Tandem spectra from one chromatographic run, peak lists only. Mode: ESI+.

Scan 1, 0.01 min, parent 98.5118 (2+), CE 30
++++, > 50 %: 81.0701 | +++, 20–50 %: 72.9376, 79.0545, 87.0042, 113.9636 | ++, 5–20 %: 53.0394, 55.0548, 56.9428, 57.0343, 57.9355, 70.0657, 71.0496, 88.0045, 90.9477, 96.0093, 97.0097, 98.5121, 131.9742 | +, ≤ 5 %: 55.9351, 61.2272, 65.0480, 66.1595, 69.7148, 80.4977, 92.2610, 110.0197, 116.9947, 133.9749, 134.9413, 145.0345, 179.3172

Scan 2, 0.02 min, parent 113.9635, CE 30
++++, > 50 %: 70.6032, 102.8017, 106.6700

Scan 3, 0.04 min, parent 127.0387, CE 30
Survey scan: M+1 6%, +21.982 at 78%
++++, > 50 %: 50.2015, 60.3113, 70.4746, 74.8366, 76.9327

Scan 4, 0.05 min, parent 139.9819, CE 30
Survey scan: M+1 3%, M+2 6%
++++, > 50 %: 116.9659, 139.9822 | +++, 20–50 %: 80.9453 | ++, 5–20 %: 74.0585

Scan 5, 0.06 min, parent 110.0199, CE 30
++++, > 50 %: 60.3243, 69.7920, 71.3821, 72.1784, 76.1206, 100.6343

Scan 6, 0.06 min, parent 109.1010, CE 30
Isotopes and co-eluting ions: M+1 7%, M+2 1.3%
++++, > 50 %: 54.3524, 59.4060, 84.2438, 86.1395, 88.8879, 99.5138

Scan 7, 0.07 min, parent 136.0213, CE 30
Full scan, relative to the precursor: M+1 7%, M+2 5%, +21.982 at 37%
++++, > 50 %: 136.0216 | +++, 20–50 %: 55.1926, 69.9824, 69.9856, 100.6193

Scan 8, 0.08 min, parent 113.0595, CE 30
++++, > 50 %: 63.2322, 88.5291, 91.9911, 97.4232, 104.9681

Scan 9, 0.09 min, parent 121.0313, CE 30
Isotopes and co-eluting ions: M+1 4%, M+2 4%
++++, > 50 %: 59.7757, 63.9274, 77.2320, 80.3560, 81.7950, 103.6453

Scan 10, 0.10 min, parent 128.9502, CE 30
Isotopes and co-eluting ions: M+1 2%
++++, > 50 %: 65.0153, 69.5836, 69.6987, 74.7048, 87.6521, 89.5765, 93.9953

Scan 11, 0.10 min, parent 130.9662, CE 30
++++, > 50 %: 68.2449, 68.2490, 97.4278 | +++, 20–50 %: 52.8659, 78.1167, 97.4223, 115.2935, 128.2819

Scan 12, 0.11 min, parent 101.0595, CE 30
++++, > 50 %: 69.9952, 97.4218, 97.4277

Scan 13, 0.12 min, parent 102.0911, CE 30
++++, > 50 %: 56.7940, 66.6947, 74.4635, 99.4143

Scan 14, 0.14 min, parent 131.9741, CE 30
++++, > 50 %: 70.6037, 70.6077, 72.9374, 75.9017, 105.8042, 109.5180, 112.1914, 114.6318

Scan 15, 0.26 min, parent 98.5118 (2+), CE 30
++++, > 50 %: 81.0702 | +++, 20–50 %: 72.9377, 79.0545, 87.0041, 113.9639 | ++, 5–20 %: 53.0393, 55.0548, 56.9427, 57.9355, 70.0216, 70.0657, 71.0499, 90.9478, 96.0094, 98.5122, 131.9741 | +, ≤ 5 %: 52.0199, 55.9350, 66.6673, 67.1056, 73.7586, 74.6284, 88.2819, 93.4457, 97.0099, 108.9581, 111.5800, 115.9638, 138.5548, 159.6409, 159.6568, 164.9576, 186.6447

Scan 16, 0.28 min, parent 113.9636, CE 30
++++, > 50 %: 53.8243, 69.8328, 97.4262, 109.0244

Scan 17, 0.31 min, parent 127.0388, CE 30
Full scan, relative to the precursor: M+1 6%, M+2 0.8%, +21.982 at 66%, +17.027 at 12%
++++, > 50 %: 63.1724, 71.5987

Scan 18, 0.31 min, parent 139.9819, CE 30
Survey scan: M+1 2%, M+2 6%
++++, > 50 %: 116.9657, 139.9818 | ++, 5–20 %: 80.9454, 105.0285

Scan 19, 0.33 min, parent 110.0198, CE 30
++++, > 50 %: 55.6567, 70.7649, 76.3560, 87.5951, 96.8442, 97.4235, 99.4781, 103.0959

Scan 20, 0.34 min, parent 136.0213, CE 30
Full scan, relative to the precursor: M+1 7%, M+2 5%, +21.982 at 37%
++++, > 50 %: 69.9851, 136.0217 | +++, 20–50 %: 51.8343, 59.3881, 66.2096, 117.8522

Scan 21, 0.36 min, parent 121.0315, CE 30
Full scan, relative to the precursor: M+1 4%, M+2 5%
++++, > 50 %: 70.0121, 88.2403, 96.2630

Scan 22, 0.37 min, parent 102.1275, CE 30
++++, > 50 %: 54.3367, 59.1743, 59.9778, 92.9162

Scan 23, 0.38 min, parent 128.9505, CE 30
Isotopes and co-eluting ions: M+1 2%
++++, > 50 %: 55.2096, 76.9673, 79.7275, 89.8081, 101.9107

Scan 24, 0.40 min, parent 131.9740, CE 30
++++, > 50 %: 57.5425, 60.4279, 66.6848, 98.6957, 99.1430, 128.3180, 129.0994

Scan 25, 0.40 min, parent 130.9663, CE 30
++++, > 50 %: 70.2314, 72.1605, 87.5150, 97.4228, 125.3453 | +++, 20–50 %: 60.6460, 88.3166

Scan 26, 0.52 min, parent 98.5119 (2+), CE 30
++++, > 50 %: 81.0702 | +++, 20–50 %: 72.9379, 79.0546, 87.0042, 113.9637 | ++, 5–20 %: 55.0549, 56.9429, 57.0342, 57.9354, 70.0657, 71.0496, 90.9476, 97.0096, 115.9641, 116.9948, 131.9743 | +, ≤ 5 %: 53.0393, 54.2253, 55.6150, 63.1101, 67.0586, 70.0205, 74.8458, 136.3500, 159.9133

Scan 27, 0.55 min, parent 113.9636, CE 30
++++, > 50 %: 55.8677, 65.7165, 69.8330, 73.9659, 86.0730

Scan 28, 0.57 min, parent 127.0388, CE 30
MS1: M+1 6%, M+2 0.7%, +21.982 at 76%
++++, > 50 %: 50.5471, 56.1472, 62.9703, 71.1526, 85.0170, 104.2040

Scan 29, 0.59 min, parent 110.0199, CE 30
++++, > 50 %: 59.5629, 60.6105, 69.8000, 70.6067, 74.7469, 76.0861, 91.6017, 95.4316, 97.4230

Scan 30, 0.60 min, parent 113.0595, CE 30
++++, > 50 %: 53.5875, 56.2242, 59.5894, 70.7646, 73.6689, 97.4254

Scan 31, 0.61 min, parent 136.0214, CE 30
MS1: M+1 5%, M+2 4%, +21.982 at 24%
++++, > 50 %: 136.0215 | +++, 20–50 %: 51.0087, 53.9314, 129.9133

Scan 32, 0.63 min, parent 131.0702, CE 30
++++, > 50 %: 59.0777, 59.2615, 82.6756, 113.6351

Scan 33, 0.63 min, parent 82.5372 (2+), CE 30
++++, > 50 %: 71.0296 | +++, 20–50 %: 80.0347 | ++, 5–20 %: 62.0244, 71.5302, 72.0283, 82.5374, 100.0244 | +, ≤ 5 %: 50.5164, 56.9655, 80.5352, 81.0333, 91.5425, 101.0251, 118.0349

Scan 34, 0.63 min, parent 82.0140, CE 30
++++, > 50 %: 71.0296 | +++, 20–50 %: 56.9655 | ++, 5–20 %: 62.0244, 80.0347 | +, ≤ 5 %: 79.0182, 82.0141

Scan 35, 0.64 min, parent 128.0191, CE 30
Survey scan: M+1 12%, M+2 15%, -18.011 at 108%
++++, > 50 %: 82.0144, 86.9927, 100.0244, 105.0035, 128.0193 | +++, 20–50 %: 94.0953

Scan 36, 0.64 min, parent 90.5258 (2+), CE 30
++++, > 50 %: 56.9654, 76.5155 | +++, 20–50 %: 67.5104, 85.5206, 100.0243 | ++, 5–20 %: 60.0450, 79.0182, 80.0346, 88.0232, 97.0284, 118.0348 | +, ≤ 5 %: 58.5051, 65.0393, 74.9758, 77.0173, 82.0140, 94.5259, 97.0095, 97.9914, 99.5311, 115.9641, 123.0401, 133.9742, 136.0457, 141.0509

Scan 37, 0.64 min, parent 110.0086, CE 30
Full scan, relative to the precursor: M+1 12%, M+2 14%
++++, > 50 %: 50.0536, 52.4369, 57.7843, 69.3092, 70.6031, 86.3023

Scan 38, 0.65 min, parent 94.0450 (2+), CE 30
++++, > 50 %: 71.0296 | +++, 20–50 %: 80.0347 | ++, 5–20 %: 71.5300, 72.0283, 82.5373, 100.0243 | +, ≤ 5 %: 50.5164, 62.0243, 80.5352, 81.0332, 82.0140, 83.0381, 89.0396, 91.5423, 118.0347

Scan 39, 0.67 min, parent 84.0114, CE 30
++++, > 50 %: 72.0284 | +++, 20–50 %: 56.9655, 81.0334 | ++, 5–20 %: 60.9583, 71.9524 | +, ≤ 5 %: 63.0232, 71.0297, 84.0115

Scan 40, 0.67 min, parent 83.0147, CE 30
++++, > 50 %: 71.0296 | +++, 20–50 %: 80.0347 | ++, 5–20 %: 62.0243, 72.0283 | +, ≤ 5 %: 60.9582, 81.0333

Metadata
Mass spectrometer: Thermo Scientific Q Exactive Plus
MassIVE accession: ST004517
